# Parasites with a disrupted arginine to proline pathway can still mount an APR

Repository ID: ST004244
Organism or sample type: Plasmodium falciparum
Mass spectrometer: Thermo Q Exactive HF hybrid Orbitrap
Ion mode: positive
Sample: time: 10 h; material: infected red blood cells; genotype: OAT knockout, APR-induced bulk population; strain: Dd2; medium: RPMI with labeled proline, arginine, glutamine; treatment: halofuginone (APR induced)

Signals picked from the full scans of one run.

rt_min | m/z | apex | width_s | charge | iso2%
7.66 | 322.886 | 5.9e6 | 8 | 1 | 2
7.66 | 232.917 | 1.2e7 | 3 | 1 | -
7.66 | 300.904 | 6.2e6 | 9 | 1 | 2
7.66 | 254.899 | 5.7e6 | 9 | - | -
7.67 | 164.930 | 3.5e7 | 2 | - | -
7.67 | 214.089 | 1.7e7 | 12 | - | -
7.68 | 142.948 | 3.9e7 | 2 | - | -
7.68 | 186.222 | 7.1e6 | 2 | - | -
7.69 | 74.096 | 4.7e6 | 7 | - | -
7.69 | 164.930 | 3.9e7 | 2 | 1 | 1
7.69 | 226.951 | 3.2e7 | 2 | - | -
7.69 | 90.977 | 1.7e7 | 3 | - | -
7.69 | 232.917 | 1.3e7 | 2 | - | -
7.69 | 186.222 | 8.1e6 | 2 | - | -
7.70 | 142.948 | 4.3e7 | 2 | - | -
7.70 | 262.906 | 1.3e7 | 6 | 1 | 2
7.70 | 284.888 | 8.2e6 | 7 | - | -
7.70 | 382.865 | 4.5e6 | 5 | 1 | -
7.73 | 142.948 | 4.0e7 | 3 | - | -
7.73 | 186.222 | 8.2e6 | 2 | 1 | -
7.74 | 214.090 | 2.0e7 | 3 | - | -
7.75 | 226.951 | 3.3e7 | 4 | - | -
7.75 | 164.930 | 2.9e7 | 2 | - | -
7.75 | 90.977 | 1.4e7 | 3 | - | -
7.75 | 158.964 | 8.8e6 | 2 | - | -
7.75 | 108.084 | 8.4e6 | 2 | - | -
7.77 | 90.977 | 1.2e7 | 2 | - | -
7.78 | 74.096 | 4.9e6 | 2 | - | -
7.78 | 90.977 | 1.3e7 | 2 | - | -
7.78 | 108.084 | 7.4e6 | 2 | - | -
7.80 | 186.222 | 8.4e6 | 8 | 1 | -
7.80 | 122.925 | 6.4e6 | 1 | - | -
7.80 | 74.096 | 4.8e6 | 2 | - | -
7.81 | 153.077 | 4.4e6 | 2 | - | -
7.81 | 242.925 | 9.2e6 | 6 | - | -
7.81 | 180.904 | 9.1e6 | 3 | - | -
7.81 | 158.922 | 4.3e6 | 2 | - | -
7.81 | 258.899 | 5.3e6 | 2 | - | -
7.81 | 196.878 | 4.8e6 | 2 | - | -
7.82 | 214.090 | 1.7e7 | 4 | - | -
7.82 | 122.925 | 1.3e7 | 1 | - | -
7.84 | 180.904 | 8.2e6 | 3 | - | -
7.84 | 258.899 | 7.7e6 | 3 | - | -
7.84 | 226.951 | 5.8e6 | 2 | - | -
7.84 | 122.925 | 1.6e7 | 2 | 1 | 16
7.85 | 196.878 | 6.6e6 | 3 | - | -
7.85 | 274.873 | 4.3e6 | 4 | 1 | 22
7.86 | 122.925 | 1.2e7 | 2 | - | -
7.86 | 74.096 | 4.2e6 | 2 | - | -
7.89 | 122.925 | 7.2e6 | 2 | - | -
7.89 | 510.355 | 4.5e6 | 4 | 1 | 4
7.90 | 242.925 | 5.8e6 | 1 | - | -
7.90 | 90.977 | 4.2e6 | 4 | - | -
7.90 | 142.948 | 6.2e6 | 2 | - | -
7.90 | 226.951 | 5.6e6 | 2 | - | -
7.90 | 164.930 | 4.7e6 | 3 | - | -
7.91 | 180.904 | 4.7e6 | 1 | - | -
7.92 | 74.096 | 4.6e6 | 5 | - | -
7.92 | 142.948 | 6.7e6 | 2 | - | -
7.93 | 226.951 | 5.9e6 | 2 | - | -
7.93 | 90.977 | 4.1e6 | 3 | - | -
7.93 | 164.930 | 4.9e6 | 4 | - | -
7.95 | 74.096 | 4.5e6 | 2 | - | -
7.95 | 142.948 | 6.2e6 | 3 | - | -
7.95 | 226.951 | 5.1e6 | 2 | - | -
7.96 | 74.096 | 4.4e6 | 2 | - | -
7.98 | 186.222 | 9.3e6 | 7 | - | -
8.02 | 142.948 | 4.6e6 | 1 | - | -
8.02 | 74.096 | 4.3e6 | 2 | - | -
8.04 | 74.096 | 4.5e6 | 4 | - | -
8.07 | 315.017 | 1.0e7 | 2 | 1 | 13
8.07 | 283.069 | 9.3e6 | 1 | - | -
8.07 | 299.043 | 1.3e7 | 3 | 1 | 6
8.10 | 277.061 | 1.1e8 | 2 | - | -
8.10 | 261.087 | 2.0e8 | 2 | - | -
8.11 | 239.106 | 7.6e8 | 4 | 1 | 5
8.11 | 262.091 | 2.0e7 | 5 | 1 | 5
8.11 | 515.160 | 1.5e7 | 4 | 1 | 15
8.11 | 278.065 | 9.7e6 | 5 | - | -
8.11 | 279.059 | 5.8e6 | 5 | 1 | -
8.11 | 240.106 | 4.8e6 | 4 | - | -
8.11 | 240.103 | 4.5e6 | 5 | - | -
8.12 | 499.186 | 6.7e7 | 4 | 1 | 8
8.12 | 477.204 | 6.5e7 | 3 | 1 | 8
8.12 | 283.069 | 2.1e7 | 6 | 1 | -
8.12 | 737.284 | 1.3e7 | 3 | 1 | 12
8.12 | 263.083 | 9.6e6 | 4 | 1 | -
8.12 | 521.168 | 8.5e6 | 4 | 1 | -
8.12 | 759.265 | 4.7e6 | 4 | 1 | 12
8.15 | 186.222 | 7.7e6 | 3 | - | -
8.18 | 186.222 | 8.9e6 | 2 | - | -
8.20 | 315.017 | 5.2e6 | 4 | 1 | 14
8.21 | 74.096 | 4.1e6 | 3 | 1 | -
8.24 | 214.089 | 2.7e7 | 56 | - | -
8.25 | 152.093 | 4.7e6 | 2 | - | -
8.26 | 261.087 | 1.4e7 | 2 | - | -
8.27 | 116.071 | 5.9e6 | 1 | - | -
8.27 | 124.087 | 9.1e6 | 4 | - | -
8.28 | 74.096 | 4.1e6 | 3 | - | -
8.29 | 116.071 | 1.3e7 | 1 | 1 | 2
8.30 | 116.071 | 1.5e7 | 2 | 1 | 2
8.30 | 117.068 | 4.2e6 | 4 | 1 | -
8.33 | 116.071 | 1.1e7 | 1 | - | -
8.33 | 74.096 | 4.0e6 | 2 | - | -
8.34 | 124.087 | 1.2e7 | 5 | 1 | -
8.35 | 247.166 | 8.9e7 | 11 | 1 | 1
8.36 | 124.087 | 1.1e7 | 2 | - | -
8.38 | 261.087 | 6.1e6 | 2 | - | -
8.38 | 124.087 | 1.1e7 | 2 | - | -
8.38 | 74.096 | 4.0e6 | 4 | - | -
8.41 | 104.107 | 5.6e6 | 1 | - | -
8.44 | 186.222 | 1.1e7 | 21 | - | -
8.44 | 104.107 | 1.1e8 | 2 | 1 | -
8.47 | 104.107 | 2.3e8 | 2 | 1 | -
8.47 | 105.110 | 1.3e7 | 2 | 1 | -
8.48 | 104.107 | 2.1e8 | 4 | 1 | -
8.50 | 132.077 | 4.3e6 | 1 | - | -
8.52 | 132.077 | 8.6e6 | 1 | 1 | -
8.52 | 198.185 | 3.9e6 | 3 | - | -
8.56 | 239.106 | 4.4e6 | 8 | - | -
8.58 | 186.222 | 9.9e6 | 5 | 1 | -
8.60 | 104.107 | 1.3e7 | 2 | - | -
8.63 | 104.107 | 1.1e7 | 2 | - | -
8.65 | 104.107 | 1.0e7 | 2 | 1 | -
8.65 | 186.222 | 9.8e6 | 2 | - | -
8.66 | 104.107 | 8.1e6 | 2 | - | -
8.68 | 104.107 | 7.1e6 | 3 | - | -
8.75 | 104.107 | 5.4e6 | 6 | - | -
8.77 | 186.222 | 1.0e7 | 11 | - | -
8.79 | 151.035 | 5.8e6 | 1 | - | -
8.84 | 151.035 | 5.2e6 | 4 | - | -
8.86 | 204.123 | 1.1e7 | 4 | 1 | 1
8.88 | 186.222 | 1.0e7 | 4 | - | -
8.89 | 198.185 | 4.0e6 | 3 | 1 | 1
8.92 | 186.222 | 1.0e7 | 2 | - | -
8.92 | 151.035 | 4.4e6 | 3 | - | -
8.94 | 186.222 | 1.0e7 | 4 | 1 | -
8.95 | 125.986 | 6.2e6 | 2 | - | -
8.96 | 125.986 | 7.3e6 | 1 | 1 | -
8.98 | 125.986 | 7.3e6 | 1 | - | -
8.99 | 118.086 | 6.1e6 | 2 | - | -
8.99 | 162.112 | 5.8e6 | 1 | 1 | -
8.99 | 167.013 | 4.2e6 | 1 | - | -
9.00 | 125.986 | 8.1e6 | 2 | - | -
9.01 | 125.986 | 9.0e6 | 3 | - | -
9.01 | 162.112 | 1.1e7 | 1 | - | -
9.03 | 162.112 | 1.1e7 | 3 | 1 | -
9.03 | 118.086 | 1.2e7 | 1 | - | -
9.05 | 167.013 | 4.2e6 | 3 | - | -
9.05 | 198.185 | 4.0e6 | 4 | - | -
9.06 | 186.222 | 1.1e7 | 8 | - | -
9.07 | 118.086 | 1.4e7 | 2 | 1 | -
9.08 | 125.986 | 9.2e6 | 4 | - | -
9.10 | 118.086 | 1.6e7 | 2 | 1 | -
9.10 | 131.118 | 9.7e6 | 1 | 1 | -
9.11 | 167.013 | 4.2e6 | 6 | 1 | -
9.12 | 198.185 | 4.0e6 | 3 | - | -
9.12 | 125.986 | 9.2e6 | 4 | - | -
9.13 | 131.118 | 1.2e7 | 1 | 1 | -
9.13 | 118.086 | 2.6e7 | 2 | - | -
9.13 | 131.118 | 1.1e7 | 2 | 1 | -
9.16 | 118.086 | 3.1e7 | 3 | 1 | -
9.16 | 186.222 | 1.0e7 | 3 | - | -
9.18 | 118.086 | 2.4e7 | 1 | 1 | -
9.18 | 131.118 | 5.2e6 | 1 | - | -
9.19 | 186.222 | 1.0e7 | 2 | - | -
9.20 | 125.986 | 8.4e6 | 2 | - | -
9.21 | 125.986 | 7.7e6 | 3 | - | -
9.23 | 198.185 | 4.0e6 | 7 | - | -
9.27 | 125.986 | 7.3e6 | 3 | - | -
9.33 | 125.986 | 6.6e6 | 2 | - | -
9.33 | 157.170 | 4.2e6 | 2 | 1 | -
9.33 | 186.222 | 1.1e7 | 8 | - | -
9.34 | 175.119 | 9.4e6 | 1 | - | -
9.34 | 178.123 | 4.9e6 | 1 | 1 | -
9.34 | 198.185 | 4.0e6 | 2 | - | -
9.35 | 186.222 | 1.1e7 | 1 | 1 | -
9.38 | 177.119 | 1.3e8 | 4 | 1 | -
9.38 | 175.119 | 1.5e7 | 4 | 1 | 6
9.38 | 198.185 | 4.1e6 | 2 | - | -
9.40 | 177.119 | 1.1e8 | 3 | 1 | -
9.41 | 186.222 | 1.1e7 | 6 | - | -
9.41 | 144.102 | 4.8e6 | 3 | 1 | -
9.44 | 116.071 | 4.4e6 | 1 | - | -
9.44 | 198.185 | 4.2e6 | 4 | - | -
9.45 | 118.071 | 1.3e7 | 1 | - | -
9.45 | 135.097 | 2.6e7 | 2 | - | -
9.45 | 118.071 | 1.9e7 | 1 | - | -
9.45 | 133.097 | 1.1e7 | 2 | 1 | -
9.47 | 133.097 | 2.6e7 | 1 | 1 | 1
9.47 | 117.087 | 1.0e7 | 1 | - | -
9.47 | 125.986 | 4.3e6 | 3 | - | -
9.48 | 117.087 | 1.4e7 | 2 | - | -
9.49 | 135.097 | 7.1e7 | 2 | 1 | -
9.49 | 118.071 | 5.3e7 | 3 | 1 | 1
9.49 | 133.097 | 3.0e7 | 3 | 1 | 4
9.49 | 116.071 | 2.4e7 | 3 | - | -
9.49 | 117.087 | 1.7e7 | 3 | 1 | -
9.49 | 115.087 | 7.2e6 | 3 | 1 | 2
9.50 | 117.074 | 5.1e6 | 2 | 1 | 43
